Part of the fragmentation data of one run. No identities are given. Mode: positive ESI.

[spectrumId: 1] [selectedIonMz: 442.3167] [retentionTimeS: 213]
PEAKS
103.0743: 85 | 105.0715: 7 | 117.0906: 16 | 129.0909: 88 | 133.0853: 44
136.9777: 7 | 147.1012: 100 | 161.1165: 8 | 173.1170: 32 | 175.0983: 10
177.1127: 29 | 191.1255: 27 | 209.1389: 7 | 217.1418: 23 | 221.1400: 10
233.0779: 53 | 235.1522: 11 | 261.1672: 9 | 270.1388: 8 | 293.1979: 8
305.1939: 11 | 350.2283: 10 | 381.2707: 7 | 407.1974: 8 | 425.2751: 73
426.2727: 21 | 439.2470: 8 | 440.2460: 7

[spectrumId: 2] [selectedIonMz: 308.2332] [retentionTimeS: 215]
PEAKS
96.0882: 35 | 105.0345: 32 | 109.0524: 29 | 122.0599: 74 | 123.0682: 66
128.0611: 29 | 136.0746: 100 | 137.0824: 46 | 158.0720: 31 | 161.0912: 29
178.0826: 31 | 184.0840: 30 | 192.1400: 92 | 193.0612: 29 | 203.0588: 32
205.1211: 31 | 207.1194: 32 | 233.1307: 29 | 243.0183: 29 | 247.0740: 36
251.0998: 45 | 252.0085: 32 | 252.1127: 31 | 252.2000: 33 | 257.1097: 29
287.1035: 30 | 293.1659: 31 | 306.1366: 35

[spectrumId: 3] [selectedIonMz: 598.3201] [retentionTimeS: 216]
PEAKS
93.0659: 21 | 97.0632: 21 | 104.1076: 20 | 108.0559: 19 | 124.9980: 53
125.0971: 22 | 145.0665: 22 | 148.1070: 20 | 157.1060: 20 | 184.0715: 100
213.1143: 20 | 239.1284: 20 | 264.9481: 20 | 271.2019: 21 | 294.0825: 22
299.0853: 20 | 339.0513: 20 | 349.2073: 21 | 358.1464: 21 | 390.1307: 21
393.2631: 26 | 421.2678: 22 | 485.1913: 32 | 533.1262: 20 | 533.2640: 22
541.2048: 21 | 557.3235: 20 | 575.2991: 22

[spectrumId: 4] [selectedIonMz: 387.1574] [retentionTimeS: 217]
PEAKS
107.0470: 16 | 167.0709: 32 | 189.0706: 16 | 191.0731: 27 | 195.0661: 16
203.0844: 18 | 205.0656: 23 | 215.0680: 20 | 218.0795: 21 | 219.0790: 27
234.0684: 18 | 235.0710: 19 | 246.0656: 16 | 247.0768: 17 | 251.0690: 22
261.0489: 19 | 262.0575: 20 | 277.0823: 21 | 306.0883: 26 | 319.0966: 67
320.0990: 28 | 337.1068: 100 | 338.1078: 33 | 339.1206: 23 | 351.1201: 46
357.1324: 42 | 369.1339: 53 | 370.1378: 18

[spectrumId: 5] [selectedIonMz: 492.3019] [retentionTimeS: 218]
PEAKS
123.0815: 69 | 133.0983: 72 | 143.1118: 93 | 150.0712: 86 | 153.0576: 76
158.0220: 66 | 175.1152: 72 | 203.0985: 76 | 227.1292: 100 | 239.0915: 69
249.1380: 76 | 254.2863: 72 | 263.1226: 69 | 270.0799: 72 | 282.1321: 83
305.1646: 100 | 333.1641: 76 | 339.1208: 90 | 341.1928: 69 | 361.1971: 90
367.0433: 76 | 384.1020: 79 | 420.3134: 76 | 448.2464: 76 | 449.2404: 69
457.2820: 90 | 489.2737: 72 | 490.2946: 69

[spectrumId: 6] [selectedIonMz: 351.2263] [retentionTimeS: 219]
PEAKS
98.9767: 17 | 105.0654: 20 | 109.1043: 17 | 112.9911: 20 | 131.0827: 16
169.1261: 16 | 172.9643: 24 | 174.0959: 20 | 175.1469: 18 | 179.0685: 21
186.1130: 15 | 196.0510: 27 | 213.0563: 18 | 216.0679: 22 | 252.9375: 17
253.1020: 19 | 268.0904: 20 | 270.1454: 20 | 271.1693: 16 | 275.1127: 16
276.1889: 20 | 282.0187: 18 | 297.1663: 20 | 321.1631: 19 | 328.6898: 20
344.0896: 18 | 349.1547: 30 | 349.1942: 100

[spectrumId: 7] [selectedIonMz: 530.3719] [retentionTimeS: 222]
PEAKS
103.0758: 61 | 117.0890: 50 | 125.0956: 39 | 129.0893: 77 | 149.0698: 39
173.1190: 36 | 177.1142: 77 | 191.1325: 65 | 211.1480: 35 | 216.1191: 38
217.1390: 52 | 261.1668: 47 | 279.1876: 36 | 291.1575: 47 | 297.1630: 35
309.1911: 48 | 315.1588: 35 | 350.1727: 39 | 357.1765: 36 | 358.1372: 36
369.2550: 35 | 375.1493: 38 | 401.0817: 38 | 437.2641: 36 | 457.2668: 47
512.2798: 45 | 513.3245: 100 | 516.3020: 38

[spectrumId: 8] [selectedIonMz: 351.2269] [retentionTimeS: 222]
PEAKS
127.0731: 28 | 141.0428: 28 | 149.1082: 28 | 151.0951: 32 | 153.0946: 28
156.0711: 29 | 167.0715: 31 | 197.1077: 31 | 209.1304: 28 | 211.1379: 31
220.0936: 36 | 230.1259: 28 | 251.0973: 28 | 254.1851: 28 | 269.0550: 42
270.1618: 29 | 271.0941: 36 | 281.2013: 32 | 283.8248: 28 | 290.1744: 29
297.1835: 31 | 317.2059: 38 | 319.1531: 33 | 327.1668: 31 | 332.7580: 39
333.3000: 29 | 349.1598: 82 | 349.1973: 100

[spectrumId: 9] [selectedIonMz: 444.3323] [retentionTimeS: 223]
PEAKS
93.0716: 20 | 103.0770: 54 | 110.0680: 20 | 131.1084: 53 | 132.1114: 20
143.1050: 31 | 147.1015: 100 | 175.1322: 67 | 177.1137: 20 | 182.0850: 20
191.1261: 31 | 207.1394: 20 | 209.1148: 21 | 211.1268: 20 | 227.1282: 24
233.0779: 72 | 235.1523: 44 | 237.1677: 23 | 254.1627: 21 | 259.1145: 20
263.1803: 30 | 327.2048: 25 | 389.2632: 26 | 424.1540: 24 | 427.2851: 84
428.2922: 24 | 441.2079: 25 | 442.2329: 25

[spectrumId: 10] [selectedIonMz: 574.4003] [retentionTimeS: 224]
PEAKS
103.0785: 38 | 113.0587: 22 | 117.0899: 35 | 129.0924: 35 | 133.0881: 42
143.1023: 21 | 147.1003: 100 | 173.1162: 75 | 177.1048: 23 | 191.1267: 27
233.0796: 32 | 235.1517: 35 | 240.1011: 21 | 261.1684: 30 | 266.0561: 22
303.1776: 21 | 305.1906: 41 | 313.1356: 27 | 362.1198: 22 | 365.1329: 87
366.1400: 38 | 440.2526: 22 | 477.2039: 24 | 482.1467: 26 | 554.9977: 22
557.3512: 40 | 558.3511: 40 | 559.3329: 24

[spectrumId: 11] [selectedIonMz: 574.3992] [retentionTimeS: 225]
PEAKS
88.8769: 10 | 103.0755: 24 | 107.0847: 12 | 129.0735: 10 | 129.0906: 20
132.9837: 10 | 133.0837: 30 | 147.0985: 48 | 173.1141: 35 | 176.1061: 10
177.1137: 15 | 191.1271: 24 | 205.1440: 10 | 211.0960: 11 | 221.1467: 10
235.1527: 12 | 261.1675: 12 | 271.0974: 11 | 279.1719: 16 | 335.1853: 10
337.1030: 28 | 338.1075: 13 | 365.1329: 100 | 366.1408: 31 | 469.1162: 12
539.3057: 10 | 541.9919: 10 | 557.3534: 30

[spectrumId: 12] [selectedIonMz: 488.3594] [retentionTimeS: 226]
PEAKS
103.0750: 100 | 131.0441: 31 | 131.0691: 37 | 131.1053: 49 | 146.0622: 37
147.1009: 55 | 148.1087: 52 | 149.0572: 34 | 163.0709: 45 | 175.0338: 38
175.1337: 56 | 182.1575: 31 | 191.1336: 39 | 197.0630: 32 | 199.1031: 30
201.0775: 35 | 235.1401: 31 | 243.0898: 35 | 291.1439: 32 | 296.2177: 34
332.0329: 39 | 410.9254: 38 | 414.1037: 31 | 429.2638: 34 | 436.2750: 35
471.2417: 37 | 471.3139: 70 | 472.3185: 48

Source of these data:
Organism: Homo sapiens
MS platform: maXis
Material: skin swab
Dataset: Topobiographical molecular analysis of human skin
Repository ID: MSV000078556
